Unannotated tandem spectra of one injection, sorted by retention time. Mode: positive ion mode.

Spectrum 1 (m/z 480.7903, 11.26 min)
top (70-100%): 256.296, 442.284. high (30-70%): 109.072, 128.951, 224.888, 242.281, 242.927, 243.281, 254.283, 270.314, 280.890, 379.278, 388.153, 478.524.

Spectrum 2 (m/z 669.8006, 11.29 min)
top (70-100%): 226.949, 362.926, 430.909, 498.903. high (30-70%): 158.965, 352.238, 598.898, 603.474, 647.417, 649.383, 655.685, 658.475, 666.395, 667.499.

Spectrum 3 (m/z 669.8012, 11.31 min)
top (70-100%): 226.950. high (30-70%): 158.963, 283.265, 362.925, 430.911, 505.823, 598.898, 634.882, 667.433. mid (10-30%): 311.827, 388.847, 434.958, 607.312, 666.788.

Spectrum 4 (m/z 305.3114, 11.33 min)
top (70-100%): 122.960, 148.113, 158.962, 193.084, 277.002, 303.109, 303.151. high (30-70%): 253.776.

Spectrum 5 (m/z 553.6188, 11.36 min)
top (70-100%): 497.278. high (30-70%): 498.280. low (0-10%): 226.950, 499.288, 550.624, 551.350, 551.635.

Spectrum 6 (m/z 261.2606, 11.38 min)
top (70-100%): 179.984, 188.975, 190.977, 218.154, 227.162, 259.145, 259.171. high (30-70%): 245.106, 257.211, 259.115, 259.281.

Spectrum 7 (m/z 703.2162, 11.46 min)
top (70-100%): 430.913. high (30-70%): 226.950. mid (10-30%): 158.962, 294.935, 362.928, 495.267, 498.901, 499.911, 566.888, 634.428, 669.467. low (0-10%): 150.110, 297.945, 699.509.

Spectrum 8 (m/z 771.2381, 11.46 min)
top (70-100%): 226.950. high (30-70%): 158.961, 362.922, 430.910, 498.900, 566.886. mid (10-30%): 149.964, 332.173, 386.993, 522.589, 528.383, 567.886, 621.819, 634.415.

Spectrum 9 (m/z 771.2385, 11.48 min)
top (70-100%): 226.951. mid (10-30%): 158.963, 200.951, 226.985, 294.940, 362.926, 430.914, 498.896, 566.881, 634.873, 753.599. low (0-10%): 498.382, 635.883, 737.628.

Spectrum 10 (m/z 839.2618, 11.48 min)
top (70-100%): 226.949. high (30-70%): 362.925, 566.890, 702.861. mid (10-30%): 372.155, 430.909, 498.900, 634.875, 703.868, 770.861, 837.554, 837.600. low (0-10%): 294.941, 383.837.

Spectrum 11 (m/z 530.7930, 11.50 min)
top (70-100%): 226.951. mid (10-30%): 158.963, 313.869, 362.927, 393.203, 430.910, 474.270, 528.554. low (0-10%): 163.919, 227.000, 227.955, 256.264, 322.340, 325.915.

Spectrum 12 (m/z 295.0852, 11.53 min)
top (70-100%): 158.963, 226.950. mid (10-30%): 160.131, 293.139, 293.169, 293.241. low (0-10%): 121.059, 149.100, 156.983, 161.133, 228.951, 240.910, 251.206, 289.929.

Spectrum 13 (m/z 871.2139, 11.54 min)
top (70-100%): 226.949. mid (10-30%): 158.962, 294.944, 430.915, 566.884, 841.516. low (0-10%): 227.947, 243.939, 302.223, 313.273, 615.509, 634.872, 689.430, 702.857.

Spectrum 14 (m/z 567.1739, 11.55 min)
top (70-100%): 226.950, 362.926. high (30-70%): 158.961, 294.936, 430.914. mid (10-30%): 227.956, 498.898. low (0-10%): 90.974, 362.985, 363.924, 364.936, 431.919, 469.323, 520.588.

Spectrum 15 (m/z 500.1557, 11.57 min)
top (70-100%): 226.949. mid (10-30%): 158.963, 227.954, 228.954, 362.927, 498.573. low (0-10%): 133.085, 135.052, 162.945, 206.106, 320.855, 453.406, 467.322, 497.356.

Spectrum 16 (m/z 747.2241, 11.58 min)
top (70-100%): 709.386, 710.385. high (30-70%): 226.950, 711.375. mid (10-30%): 200.950, 243.940, 244.229, 338.909, 472.906, 477.032, 498.915, 512.356, 670.106, 733.539.

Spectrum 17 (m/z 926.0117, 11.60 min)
top (70-100%): 226.949. high (30-70%): 521.252, 571.229, 799.551, 800.561. mid (10-30%): 158.966, 430.909, 515.234, 522.252, 525.222, 572.240, 651.864, 922.012, 923.545.

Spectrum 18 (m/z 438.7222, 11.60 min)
top (70-100%): 321.854, 357.147, 371.153, 372.167, 398.166, 399.195, 406.720. high (30-70%): 238.949, 242.274, 288.072, 381.195.

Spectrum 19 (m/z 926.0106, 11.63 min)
top (70-100%): 226.948, 521.253, 799.555. high (30-70%): 235.127, 362.922, 500.246, 503.241, 522.268, 559.230, 571.230, 587.231, 604.259, 922.008, 923.055.

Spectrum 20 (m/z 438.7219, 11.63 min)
top (70-100%): 201.123, 371.166. high (30-70%): 165.014, 214.252, 226.949, 372.171, 372.229, 419.304.

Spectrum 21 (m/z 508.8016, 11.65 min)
top (70-100%): 256.261, 284.293. high (30-70%): 216.225, 226.945, 254.284, 256.295, 258.269, 287.316, 295.303, 347.156, 441.300, 491.879, 501.903, 506.525.

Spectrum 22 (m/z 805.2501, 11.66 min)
top (70-100%): 226.949. high (30-70%): 430.915. mid (10-30%): 146.118, 158.963, 227.948, 362.923, 498.905, 533.900, 566.889, 634.877, 734.494, 768.744. low (0-10%): 265.959, 420.837.

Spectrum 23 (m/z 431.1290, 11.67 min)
top (70-100%): 226.949. high (30-70%): 158.962. mid (10-30%): 294.934. low (0-10%): 47.955, 90.976, 158.984, 227.954, 228.949, 229.127, 295.949, 361.228, 362.921, 376.331, 417.269.

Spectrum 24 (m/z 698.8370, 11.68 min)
top (70-100%): 226.950, 430.915, 566.884. mid (10-30%): 158.963, 176.029, 227.951, 243.160, 294.938, 362.923, 498.895, 561.227, 634.877, 669.472, 696.511.

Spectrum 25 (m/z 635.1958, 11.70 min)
top (70-100%): 226.949, 362.923. high (30-70%): 158.961, 430.912. mid (10-30%): 431.917, 498.895, 566.885, 569.315, 633.421, 633.431. low (0-10%): 109.033, 294.937, 311.297, 361.171.

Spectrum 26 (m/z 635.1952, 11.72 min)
top (70-100%): 226.950, 362.925. high (30-70%): 158.961, 430.913. mid (10-30%): 90.973, 294.936, 363.925, 595.494, 632.441, 633.418. low (0-10%): 379.677, 482.526, 530.304, 592.526.

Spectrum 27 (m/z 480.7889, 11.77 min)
top (70-100%): 215.100, 217.107, 226.956, 240.808, 243.937, 248.100, 286.814, 316.158, 323.184, 332.681, 406.223, 437.236, 463.562, 478.339.

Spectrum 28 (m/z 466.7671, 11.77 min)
top (70-100%): 158.962, 205.082. high (30-70%): 96.966, 139.045, 158.984, 226.952, 244.260, 255.294, 260.050, 299.118, 300.134, 357.156, 407.761, 464.342.

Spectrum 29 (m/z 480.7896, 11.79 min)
top (70-100%): 226.947. high (30-70%): 158.957, 242.921, 254.284, 255.281, 264.189, 320.877, 331.843, 338.162, 344.861, 413.340, 456.920, 478.503, 479.217.

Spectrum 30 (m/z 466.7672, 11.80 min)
top (70-100%): 90.974, 147.982, 157.086, 226.949, 254.287, 265.963, 281.918, 352.801, 354.888, 362.920, 422.877, 463.694, 463.810, 464.274.

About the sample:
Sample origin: Cyanobacteria
Instrument: maXis
Preparation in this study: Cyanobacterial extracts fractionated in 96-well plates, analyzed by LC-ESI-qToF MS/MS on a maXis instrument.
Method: LC-ESI-qToF MS/MS, maXis
Project: Cyanobacteria
MassIVE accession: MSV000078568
